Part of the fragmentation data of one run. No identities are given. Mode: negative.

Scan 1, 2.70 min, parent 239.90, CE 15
m/e        rel. int.
=====================
76.97      133
96.39      193
96.75      148
132.91     797
147.89     123
148.90     559
150.92     999
150.93     137
151.92     119
222.86     179

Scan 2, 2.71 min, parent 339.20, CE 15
m/e        rel. int.
=====================
162.89     36
172.00     37
183.01     532
185.01     41
197.03     64
206.85     52
225.87     84
239.08     36
287.83     36
339.20     999

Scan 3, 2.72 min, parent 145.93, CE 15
m/e        rel. int.
=====================
58.24      420
91.59      539
112.60     999

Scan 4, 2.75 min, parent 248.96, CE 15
m/e        rel. int.
=====================
61.88      500
116.93     666
165.18     380
172.07     426
180.92     880
203.83     690
224.22     401
232.89     476
243.58     547
249.10     999

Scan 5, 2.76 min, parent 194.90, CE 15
m/e        rel. int.
=====================
77.00      194
96.96      194
132.90     999
133.91     181
147.67     140
149.91     314
150.91     201
176.90     361
177.89     261
188.59     194

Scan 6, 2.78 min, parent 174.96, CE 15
m/e        rel. int.
=====================
53.34      488
59.52      533
73.40      721
76.91      610
116.39     699
130.97     710
136.36     610
155.56     688
163.03     987
169.70     999

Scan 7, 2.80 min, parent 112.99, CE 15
m/e        rel. int.
=====================
81.02      999
99.92      839
100.03     662
100.11     707

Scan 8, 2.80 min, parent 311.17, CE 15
m/e        rel. int.
=====================
101.94     38
119.05     153
130.97     70
159.89     39
174.96     67
183.01     619
183.19     52
184.02     90
226.88     45
311.17     999

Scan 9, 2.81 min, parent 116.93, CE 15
m/e        rel. int.
=====================
99.93      582
116.93     999

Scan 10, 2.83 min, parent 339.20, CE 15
m/e        rel. int.
=====================
75.62      112
104.49     161
119.05     226
142.99     140
150.68     141
183.01     932
184.02     147
197.03     104
223.31     99
339.20     999

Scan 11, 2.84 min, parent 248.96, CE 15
m/e        rel. int.
=====================
59.48      423
69.64      542
97.93      571
99.93      457
112.99     999
136.92     514
161.88     828
165.97     514
212.82     714
235.21     799

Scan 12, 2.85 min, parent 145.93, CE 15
m/e        rel. int.
=====================
99.93      999

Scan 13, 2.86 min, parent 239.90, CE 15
m/e        rel. int.
=====================
76.97      68
130.96     115
132.90     325
132.91     86
133.93     87
142.07     75
148.90     486
149.11     81
150.91     999
151.92     294

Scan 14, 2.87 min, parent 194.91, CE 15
m/e        rel. int.
=====================
114.62     571
134.49     238
147.89     380
149.91     270
150.92     999
152.89     238
160.92     254
176.89     254
195.06     349

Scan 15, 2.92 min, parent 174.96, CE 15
m/e        rel. int.
=====================
65.34      999
70.82      642
80.39      958
86.98      812
130.96     416

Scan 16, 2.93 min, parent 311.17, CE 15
m/e        rel. int.
=====================
119.05     64
130.97     92
151.91     32
174.96     116
183.01     669
197.03     133
234.87     45
247.82     51
294.26     49
311.17     999

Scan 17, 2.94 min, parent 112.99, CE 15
m/e        rel. int.
=====================
99.92      999

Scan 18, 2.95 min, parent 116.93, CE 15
m/e        rel. int.
=====================
99.93      999
116.93     539

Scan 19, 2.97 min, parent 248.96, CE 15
m/e        rel. int.
=====================
83.23      419
90.99      355
91.82      719
105.43     376
116.27     333
130.98     591
132.61     387
161.74     849
182.32     719
207.50     999

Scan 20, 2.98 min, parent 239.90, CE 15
m/e        rel. int.
=====================
93.15      59
132.90     647
147.90     77
148.90     282
150.92     999
174.96     132
194.90     67
196.92     58
220.86     71
222.86     123

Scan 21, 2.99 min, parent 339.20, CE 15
m/e        rel. int.
=====================
79.96      37
112.63     44
119.05     40
159.89     55
183.01     402
184.02     88
197.02     59
282.79     38
339.20     999
339.42     45

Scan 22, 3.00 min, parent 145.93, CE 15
m/e        rel. int.
=====================
145.04     999

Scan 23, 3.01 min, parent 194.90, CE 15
m/e        rel. int.
=====================
90.47      659
132.90     431
133.90     633
148.90     386
149.91     999
150.90     749
155.83     568
176.90     795

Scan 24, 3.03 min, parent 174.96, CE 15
m/e        rel. int.
=====================
55.17      681
84.00      552
92.04      599
92.35      835
124.33     752
134.07     717
140.37     564
147.31     999
156.21     635
173.05     705

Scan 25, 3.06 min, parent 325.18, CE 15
m/e        rel. int.
=====================
102.95     58
119.05     28
146.94     26
170.00     37
183.01     531
184.01     32
184.02     28
188.93     32
238.37     28
325.18     999

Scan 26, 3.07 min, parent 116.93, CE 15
m/e        rel. int.
=====================
99.92      155
99.93      999
116.93     249
116.93     370
117.20     134

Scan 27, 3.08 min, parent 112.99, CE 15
m/e        rel. int.
=====================
84.95      923
85.67      999
99.93      535

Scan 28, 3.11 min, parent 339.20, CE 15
m/e        rel. int.
=====================
90.70      57
119.05     117
122.51     73
124.64     63
139.17     58
183.01     913
184.02     76
239.07     61
304.24     94
339.20     999

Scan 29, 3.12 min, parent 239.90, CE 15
m/e        rel. int.
=====================
132.90     642
148.90     318
150.90     135
150.92     999
151.10     78
174.95     169
192.91     86
221.86     247
222.86     245
224.86     78

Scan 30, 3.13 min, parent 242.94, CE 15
m/e        rel. int.
=====================
132.90     363
135.04     389
146.96     597
148.90     324
149.90     999
150.90     675
152.91     500
204.03     675
207.86     350
224.86     493

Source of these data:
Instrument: Waters SYNAPT G2-S
